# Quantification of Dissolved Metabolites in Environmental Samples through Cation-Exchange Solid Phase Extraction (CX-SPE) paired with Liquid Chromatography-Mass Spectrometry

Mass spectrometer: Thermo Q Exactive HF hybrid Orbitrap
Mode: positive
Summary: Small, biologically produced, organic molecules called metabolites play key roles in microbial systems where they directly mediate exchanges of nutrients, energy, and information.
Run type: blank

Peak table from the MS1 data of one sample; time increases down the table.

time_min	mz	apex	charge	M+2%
10.06	596.187	2.2e4	-	-
10.06	233.915	1.5e4	-	-
10.07	152.029	5.8e4	-	-
10.07	171.074	2.1e4	-	-
10.07	415.132	1.9e4	-	-
10.07	132.077	1.8e4	-	-
10.07	574.205	1.8e4	-	-
10.07	380.174	1.6e4	-	-
10.09	385.099	4.9e4	-	-
10.09	128.057	2.1e4	-	-
10.10	112.062	7.4e4	-	-
10.10	96.056	6.7e4	-	-
10.10	158.154	4.5e4	-	-
10.10	120.056	3.9e4	-	-
10.10	266.173	2.4e4	-	-
10.10	84.081	2.3e4	-	-
10.10	261.121	2.3e4	-	-
10.10	144.081	2.2e4	-	-
10.10	153.102	2.1e4	-	-
10.10	425.179	2.0e4	-	-
10.10	154.134	1.9e4	-	-
10.10	173.103	1.7e4	-	-
10.10	181.097	1.7e4	-	-
10.10	97.051	1.7e4	-	-
10.10	134.097	1.6e4	-	-
10.10	561.209	1.5e4	-	-
10.12	213.094	1.0e5	-	-
10.12	139.098	2.8e4	-	-
10.12	70.041	2.3e4	-	-
10.12	164.093	2.1e4	-	-
10.12	177.114	1.9e4	-	-
10.12	77.039	1.6e4	-	-
10.13	174.011	8.6e4	-	-
10.13	105.045	8.6e4	-	-
10.13	154.098	6.2e4	-	-
10.13	116.082	5.4e4	-	-
10.13	169.109	5.3e4	-	-
10.13	99.067	5.3e4	-	-
10.13	137.082	4.9e4	-	-
10.13	141.077	3.0e4	-	-
10.13	123.067	2.7e4	-	-
10.13	171.088	2.5e4	-	-
10.13	194.104	2.0e4	-	-
10.13	197.104	2.0e4	-	-
10.13	98.080	2.0e4	-	-
10.13	135.067	1.8e4	-	-
10.13	178.109	1.8e4	-	-
10.13	98.097	1.7e4	-	-
10.13	140.143	1.4e4	-	-
10.15	155.093	4.0e4	-	-
10.15	469.705	3.7e4	-	-
10.15	175.098	2.5e4	-	-
10.15	135.055	1.9e4	-	-
10.15	98.985	1.5e4	-	-
10.15	94.053	1.4e4	-	-
10.17	561.082	2.0e4	-	-
10.17	353.207	1.7e4	-	-
10.18	158.096	1.6e4	-	-
10.20	106.053	4.6e4	-	-
10.20	133.064	2.9e4	-	-
10.20	353.042	2.8e4	-	-
10.20	141.955	2.3e4	-	-
10.20	108.045	2.1e4	-	-
10.20	229.072	2.1e4	-	-
10.20	315.301	1.8e4	-	-
10.20	180.102	1.7e4	-	-
10.20	150.113	1.6e4	-	-
10.21	539.227	7.1e4	1	-
10.21	236.149	6.5e4	-	-
10.21	146.118	4.7e4	-	-
10.21	131.126	2.9e4	-	-
10.21	351.991	2.7e4	-	-
10.21	186.222	2.1e4	-	-
10.21	217.107	1.9e4	-	-
10.21	159.113	1.8e4	-	-
10.21	229.199	1.5e4	-	-
10.21	195.113	1.5e4	-	-
10.21	132.056	1.4e4	-	-
10.25	217.089	2.7e4	-	-
10.25	108.081	1.6e4	-	-
10.26	405.200	1.4e5	-	-
10.26	105.045	9.5e4	-	-
10.26	397.974	2.4e4	-	-
10.26	216.067	1.7e4	-	-
10.26	615.261	1.6e4	-	-
10.26	101.080	1.5e4	-	-
10.28	180.160	2.5e4	-	-
10.28	412.993	1.7e4	-	-
10.28	164.107	1.6e4	-	-
10.28	411.261	1.5e4	-	-
10.30	137.107	2.1e4	-	-
10.30	532.721	1.5e4	-	-
10.31	448.194	3.0e4	-	-
10.31	369.101	2.2e4	-	-
10.31	576.193	1.9e4	-	-
10.33	213.094	1.0e5	-	-
10.33	161.092	5.9e4	-	-
10.33	313.143	2.3e4	-	-
10.34	106.053	4.4e4	-	-
10.34	139.098	3.0e4	-	-
10.34	112.095	1.9e4	-	-
10.34	358.162	1.9e4	-	-
10.34	227.195	1.7e4	-	-
10.34	180.113	1.7e4	-	-
10.34	89.060	1.5e4	-	-
10.34	140.143	1.5e4	-	-
10.34	336.180	1.5e4	-	-
10.36	211.295	1.6e4	-	-
10.36	525.106	1.5e4	-	-
10.37	170.118	2.1e4	-	-
10.37	250.178	1.8e4	-	-
10.39	126.078	2.9e4	-	-
10.39	133.063	2.3e4	-	-
10.39	103.956	2.2e4	-	-
10.41	105.045	7.8e4	-	-
10.41	106.053	4.1e4	-	-
10.41	302.305	1.9e4	-	-
10.42	205.068	1.8e4	-	-
10.42	252.137	1.6e4	-	-
10.42	229.073	1.6e4	-	-
10.44	133.063	2.6e4	-	-
10.44	401.248	1.6e4	-	-
10.44	398.000	1.4e4	-	-
10.46	162.076	1.7e4	-	-
10.46	273.147	1.6e4	-	-
10.47	475.705	2.5e4	-	-
10.47	316.015	1.7e4	-	-
10.49	314.018	3.6e4	-	-
10.49	429.198	2.4e4	-	-
10.49	134.097	1.5e4	-	-
10.50	106.053	4.4e4	-	-
10.50	155.082	2.0e4	-	-
10.50	215.103	1.9e4	-	-
10.50	97.051	1.5e4	-	-
10.50	170.097	1.5e4	-	-
10.50	114.055	1.5e4	-	-
10.52	113.108	1.3e5	-	-
10.52	103.087	1.2e5	-	-
10.52	114.103	1.1e5	-	-
10.52	130.098	9.6e4	-	-
10.52	117.066	9.6e4	-	-
10.52	99.092	9.5e4	-	-
10.52	116.082	7.9e4	-	-
10.52	154.098	7.5e4	-	-
10.52	89.035	6.1e4	-	-
10.52	169.109	5.2e4	-	-
10.52	155.093	4.9e4	-	-
10.52	137.082	4.6e4	-	-
10.52	153.114	4.5e4	-	-
10.52	99.067	4.2e4	-	-
10.52	141.077	4.0e4	-	-
10.52	170.093	3.9e4	-	-
10.52	103.051	3.5e4	-	-
10.52	139.098	3.4e4	-	-
10.52	156.113	3.4e4	-	-
10.52	181.109	3.4e4	-	-
10.52	126.078	3.3e4	-	-
10.52	123.067	3.1e4	-	-
10.52	158.093	3.0e4	-	-
10.52	183.124	2.7e4	-	-
10.52	177.113	2.5e4	-	-
10.52	154.134	2.3e4	-	-
10.52	164.093	2.3e4	-	-
10.52	132.077	2.2e4	-	-
10.52	142.061	2.1e4	-	-
10.52	176.140	1.7e4	-	-
10.52	159.113	1.7e4	-	-
10.52	452.321	1.5e4	-	-
10.52	154.086	1.5e4	-	-
10.53	101.108	5.3e4	-	-
10.53	130.134	4.8e4	-	-
10.53	61.042	1.7e4	-	-
10.53	98.985	1.7e4	-	-
10.53	216.067	1.5e4	-	-
10.55	140.057	2.9e4	-	-
10.55	68.050	1.7e4	-	-
10.55	299.160	1.5e4	-	-
10.57	447.692	7.4e4	-	-
10.57	275.278	2.0e4	-	-
10.57	164.107	1.6e4	-	-
10.57	210.113	1.5e4	-	-
10.57	166.086	1.4e4	-	-
10.58	242.223	2.6e4	-	-
10.58	214.127	2.1e4	-	-
10.58	409.674	1.6e4	-	-
10.58	251.223	1.5e4	-	-
10.60	525.106	2.1e4	-	-
10.60	335.158	2.0e4	-	-
10.60	97.065	1.7e4	-	-
10.60	476.207	1.7e4	-	-
10.60	173.129	1.6e4	-	-
10.60	273.147	1.4e4	-	-
10.61	106.053	5.2e4	-	-
10.61	506.040	1.8e4	-	-
10.63	430.023	2.6e4	-	-
10.63	186.222	1.7e4	-	-
10.63	489.991	1.5e4	-	-
10.63	164.136	1.4e4	-	-
10.63	421.048	1.4e4	-	-
10.65	198.149	1.8e4	-	-
10.66	140.034	3.2e4	-	-
10.66	89.060	1.4e4	-	-
10.68	245.079	5.2e4	-	-
10.68	515.988	2.1e4	-	-
10.68	202.180	1.8e4	-	-
10.68	372.962	1.7e4	-	-
10.68	152.071	1.5e4	-	-
10.69	353.207	1.7e4	-	-
10.69	413.266	1.6e4	-	-
10.71	180.102	1.7e4	-	-
10.71	138.055	1.5e4	-	-
10.72	576.193	1.5e4	-	-
10.72	141.983	1.5e4	-	-
10.72	249.124	1.5e4	-	-
10.74	214.984	1.6e4	-	-
10.74	421.173	1.5e4	-	-
10.76	105.045	7.1e4	-	-
10.76	215.088	1.7e4	-	-
10.77	230.917	1.4e4	-	-
10.77	470.207	1.4e4	-	-
10.79	90.056	9.5e4	-	-
10.79	369.101	2.2e4	-	-
10.79	397.398	1.9e4	-	-
10.82	233.112	1.6e4	-	-
10.82	217.107	1.6e4	-	-
10.82	130.050	1.5e4	-	-
10.82	316.015	1.4e4	-	-
10.84	316.189	2.7e4	-	-
10.84	112.040	2.0e4	-	-
10.84	396.917	2.0e4	-	-
10.84	143.040	1.4e4	-	-
10.85	124.040	4.6e4	-	-
10.85	175.072	1.7e4	-	-
10.87	157.170	2.5e4	-	-
10.87	233.124	2.1e4	-	-
10.87	135.055	1.9e4	-	-
10.87	476.207	1.8e4	-	-
10.88	226.122	1.3e5	-	-
10.88	145.097	6.6e4	-	-
10.88	141.077	5.9e4	-	-
10.88	152.082	5.8e4	-	-
10.88	141.066	5.2e4	-	-
10.88	174.088	5.0e4	-	-
10.88	100.040	4.8e4	-	-
10.88	183.124	3.8e4	-	-
10.88	170.129	3.5e4	-	-
10.88	147.077	3.1e4	-	-
10.88	164.093	3.1e4	-	-
10.88	179.093	3.1e4	-	-
10.88	381.110	3.0e4	-	-
10.88	195.088	2.8e4	-	-
10.88	139.050	2.7e4	-	-
10.88	169.097	2.3e4	-	-
10.88	207.124	2.2e4	-	-
10.88	162.103	1.8e4	-	-
10.88	153.066	1.7e4	-	-
10.88	420.121	1.5e4	-	-
10.90	129.102	1.4e5	-	-
10.90	130.134	1.2e5	-	-
10.90	127.087	1.1e5	-	-
10.90	100.087	1.1e5	-	-
10.90	154.098	1.1e5	-	-
10.90	89.035	1.1e5	-	-
10.90	131.082	1.1e5	-	-
10.90	144.113	9.5e4	-	-
10.90	128.118	9.4e4	-	-
10.90	155.093	8.7e4	-	-
10.90	142.098	8.4e4	-	-
10.90	114.067	8.2e4	-	-
10.90	136.087	8.0e4	-	-
10.90	169.109	8.0e4	-	-
10.90	168.113	7.9e4	-	-
10.90	146.093	7.7e4	-	-
10.90	138.103	7.3e4	-	-
10.90	150.103	7.1e4	-	-
10.90	153.114	7.0e4	-	-
10.90	170.093	6.6e4	-	-
10.90	117.103	6.5e4	-	-
10.90	100.051	6.5e4	-	-
10.90	151.098	6.5e4	-	-
10.90	137.082	6.4e4	-	-
10.90	99.067	6.4e4	-	-
10.90	156.113	6.3e4	-	-
10.90	140.118	6.3e4	-	-
10.90	144.077	6.3e4	-	-
10.90	167.093	5.6e4	-	-
10.90	158.093	5.5e4	-	-
10.90	103.051	5.3e4	-	-
10.90	139.098	5.1e4	-	-
10.90	181.109	4.9e4	-	-
10.90	171.088	4.6e4	-	-
10.90	154.134	4.4e4	-	-
10.90	184.108	4.3e4	-	-
10.90	132.077	4.2e4	-	-
10.90	160.108	4.1e4	-	-
10.90	76.076	3.3e4	-	-
10.90	127.050	3.0e4	-	-
10.90	127.062	3.0e4	-	-
10.90	155.082	2.7e4	-	-
10.90	133.064	2.6e4	-	-
10.90	86.072	2.5e4	-	-
10.90	159.113	2.5e4	-	-
10.90	178.109	2.4e4	-	-
10.90	134.071	2.3e4	-	-
10.90	182.129	2.3e4	-	-
10.90	185.140	2.2e4	-	-
10.90	173.092	1.7e4	-	-
10.90	147.984	1.4e4	-	-
10.93	229.199	1.5e4	-	-
10.95	105.045	8.2e4	-	-
10.96	213.094	5.7e4	-	-
10.98	578.275	1.4e4	-	-
11.00	89.060	1.6e4	-	-
11.00	413.266	1.6e4	-	-
11.03	105.045	7.0e4	-	-
11.05	106.053	4.3e4	-	-
11.06	67.030	1.5e4	-	-
11.09	322.867	1.8e4	-	-
11.11	250.178	1.8e4	-	-
11.13	113.108	1.3e5	-	-
11.13	140.082	1.2e5	-	-
11.13	130.098	1.2e5	-	-
11.13	99.092	1.1e5	-	-
11.13	114.103	1.1e5	-	-
11.13	116.082	1.0e5	-	-
11.13	154.098	9.8e4	-	-
11.13	96.056	7.2e4	-	-
11.13	168.113	6.5e4	-	-
11.13	170.093	6.5e4	-	-
11.13	89.035	6.4e4	-	-
11.13	137.082	6.4e4	-	-
11.13	151.098	6.2e4	-	-
11.13	155.093	5.9e4	-	-
11.13	101.108	4.9e4	-	-
11.13	139.098	4.9e4	-	-
11.13	117.103	4.8e4	-	-
11.13	153.114	4.7e4	-	-
11.13	100.051	4.6e4	-	-
11.13	99.067	4.6e4	-	-
11.13	156.113	4.0e4	-	-
11.13	179.093	2.9e4	-	-
11.13	126.078	2.8e4	-	-
11.13	381.110	2.3e4	-	-
11.13	135.067	2.2e4	-	-
11.13	122.060	1.9e4	-	-
11.13	86.072	1.8e4	-	-
11.13	158.986	1.6e4	-	-
11.13	175.108	1.6e4	-	-
11.13	207.124	1.6e4	-	-
11.13	158.097	1.6e4	-	-
11.13	180.982	1.5e4	-	-
11.14	112.062	7.7e4	-	-
11.14	120.056	4.5e4	-	-
11.14	179.065	3.5e4	-	-
11.14	406.204	3.4e4	-	-
11.14	84.081	2.1e4	-	-
11.14	134.097	2.0e4	-	-
11.14	144.081	1.9e4	-	-
11.14	152.071	1.6e4	-	-
11.14	227.195	1.4e4	-	-
11.16	106.050	5.0e4	-	-
11.16	86.097	1.7e4	-	-
11.16	217.107	1.7e4	-	-
11.17	105.045	8.8e4	-	-
11.17	133.063	2.1e4	-	-
11.17	108.045	1.8e4	-	-
11.21	193.002	5.1e4	-	-
11.21	162.103	1.9e4	-	-
11.22	474.997	4.4e4	-	-
11.22	159.113	1.8e4	-	-
11.22	358.162	1.6e4	-	-
11.22	140.143	1.6e4	-	-
11.22	140.107	1.6e4	-	-
11.22	164.971	1.5e4	-	-
11.22	180.102	1.5e4	-	-
11.22	127.062	1.5e4	-	-
11.22	98.985	1.5e4	-	-
11.22	341.087	1.4e4	-	-
11.24	323.057	6.8e4	-	-
11.24	352.059	5.2e4	-	-
11.24	431.033	5.2e4	-	-
11.24	587.750	1.7e4	-	-
11.24	135.055	1.7e4	-	-
11.24	170.097	1.6e4	-	-
11.24	452.322	1.6e4	-	-
11.24	352.260	1.4e4	-	-
11.25	397.020	1.1e5	-	-
11.25	564.144	3.2e4	-	-
11.25	608.108	3.0e4	-	-
11.25	133.063	2.5e4	-	-
11.25	454.978	1.9e4	-	-
11.25	246.134	1.4e4	-	-
11.27	586.125	2.2e4	-	-
11.29	141.047	6.1e4	-	-
11.29	164.136	1.7e4	-	-
11.30	209.013	2.2e4	-	-
11.30	722.510	1.9e4	-	-
11.30	412.993	1.8e4	-	-
11.30	180.982	1.5e4	-	-
11.32	64.017	1.0e5	-	-
